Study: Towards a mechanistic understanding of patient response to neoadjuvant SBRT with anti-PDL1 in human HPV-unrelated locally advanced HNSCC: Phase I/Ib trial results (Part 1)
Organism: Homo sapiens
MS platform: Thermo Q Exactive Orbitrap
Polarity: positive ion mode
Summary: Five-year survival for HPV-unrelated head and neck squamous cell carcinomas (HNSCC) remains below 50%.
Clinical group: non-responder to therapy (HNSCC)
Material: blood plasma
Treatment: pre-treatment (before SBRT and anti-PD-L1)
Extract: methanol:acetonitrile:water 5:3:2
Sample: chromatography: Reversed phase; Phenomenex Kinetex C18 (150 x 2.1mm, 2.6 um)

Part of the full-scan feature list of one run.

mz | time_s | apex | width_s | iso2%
187.071 | 43 | 6.2e4 | 4 | -
158.154 | 43 | 5.5e4 | 20 | -
317.056 | 43 | 4.9e4 | 3 | -
288.003 | 43 | 4.9e4 | 3 | -
195.968 | 43 | 4.8e4 | 3 | -
111.092 | 43 | 4.5e4 | 5 | -
185.128 | 43 | 4.4e4 | 4 | -
168.961 | 43 | 4.3e4 | 9 | -
160.060 | 43 | 4.2e4 | 4 | -
361.954 | 43 | 4.1e4 | 3 | -
137.096 | 43 | 3.9e4 | 62 | -
128.062 | 43 | 3.8e4 | 62 | -
172.169 | 43 | 3.7e4 | 9 | -
102.092 | 43 | 1.5e5 | 11 | -
201.984 | 43 | 1.3e5 | 4 | -
283.263 | 43 | 1.1e5 | 67 | -
116.995 | 43 | 7.1e4 | 4 | -
171.101 | 43 | 4.9e4 | 64 | -
281.051 | 43 | 4.7e4 | 63 | -
113.108 | 43 | 3.3e4 | 5 | -
87.081 | 43 | 8.9e4 | 43 | -
188.092 | 43 | 2.8e4 | 7 | -
165.031 | 44 | 1.7e5 | 67 | -
315.079 | 44 | 6.4e4 | 3 | -
127.058 | 44 | 2.9e4 | 6 | -
374.097 | 44 | 2.8e4 | 9 | -
196.097 | 44 | 2.5e4 | 4 | -
263.149 | 44 | 2.3e4 | 6 | -
95.061 | 44 | 2.2e4 | 3 | -
154.086 | 44 | 1.1e5 | 11 | -
224.067 | 44 | 4.8e4 | 32 | -
150.038 | 44 | 3.5e4 | 7 | -
112.062 | 44 | 3.4e4 | 55 | -
209.153 | 44 | 3.2e4 | 8 | -
559.131 | 44 | 3.0e4 | 4 | -
167.081 | 44 | 2.6e4 | 23 | -
269.247 | 44 | 2.6e4 | 12 | -
221.117 | 44 | 2.2e4 | 6 | -
182.103 | 44 | 3.5e4 | 6 | -
73.029 | 44 | 3.4e4 | 7 | -
593.157 | 45 | 5.4e4 | 23 | -
97.065 | 45 | 3.0e4 | 25 | -
184.097 | 45 | 2.8e4 | 8 | -
112.067 | 45 | 2.2e4 | 2 | -
667.175 | 45 | 4.0e4 | 15 | -
101.035 | 45 | 2.5e4 | 12 | -
215.066 | 47 | 2.8e4 | 5 | -
128.045 | 47 | 1.8e4 | 3 | -
117.102 | 47 | 7.5e4 | 10 | -
186.062 | 48 | 2.4e4 | 3 | -
109.102 | 48 | 9.2e4 | 66 | -
133.968 | 48 | 4.3e4 | 6 | -
149.026 | 48 | 4.0e4 | 6 | -
713.066 | 48 | 3.9e4 | 4 | -
89.072 | 48 | 3.6e4 | 23 | -
188.035 | 48 | 2.8e4 | 4 | -
177.043 | 48 | 2.7e4 | 3 | -
99.092 | 48 | 2.6e4 | 5 | -
174.128 | 48 | 2.5e4 | 3 | -
179.040 | 48 | 2.3e4 | 3 | -
213.148 | 48 | 2.3e4 | 4 | -
225.060 | 49 | 1.0e5 | 67 | -
155.107 | 49 | 9.4e4 | 67 | -
338.050 | 49 | 4.0e4 | 4 | -
711.069 | 49 | 3.8e4 | 4 | -
204.063 | 49 | 3.7e4 | 2 | -
349.054 | 49 | 3.3e4 | 5 | -
340.047 | 49 | 2.9e4 | 4 | -
715.063 | 49 | 2.9e4 | 4 | -
113.096 | 49 | 2.6e4 | 6 | -
595.135 | 49 | 2.4e4 | 6 | -
253.216 | 49 | 2.4e4 | 8 | -
107.086 | 49 | 2.4e4 | 8 | -
119.082 | 49 | 2.1e4 | 2 | -
183.996 | 49 | 2.1e4 | 2 | -
613.163 | 49 | 1.8e4 | 3 | -
71.050 | 49 | 2.3e4 | 5 | -
145.097 | 49 | 2.1e4 | 4 | -
189.039 | 49 | 1.9e4 | 3 | -
389.972 | 49 | 3.2e4 | 4 | -
403.967 | 49 | 2.6e4 | 2 | -
125.043 | 49 | 2.4e4 | 6 | -
123.044 | 50 | 1.4e5 | 8 | -
119.049 | 50 | 5.7e4 | 7 | -
169.097 | 50 | 5.3e4 | 4 | -
115.958 | 50 | 4.2e4 | 9 | -
443.986 | 50 | 3.3e4 | 9 | -
166.943 | 50 | 3.0e4 | 8 | -
192.069 | 50 | 2.8e4 | 3 | -
133.049 | 50 | 2.3e4 | 5 | -
189.959 | 50 | 6.5e4 | 24 | -
205.029 | 50 | 4.1e4 | 3 | -
121.065 | 50 | 2.7e4 | 5 | -
281.922 | 51 | 7.4e4 | 4 | -
193.034 | 51 | 3.2e5 | 4 | -
129.018 | 51 | 2.9e5 | 4 | -
242.982 | 51 | 2.9e5 | 7 | -
147.029 | 51 | 2.1e5 | 4 | -
175.024 | 51 | 2.1e5 | 4 | -
236.998 | 51 | 1.8e5 | 4 | -
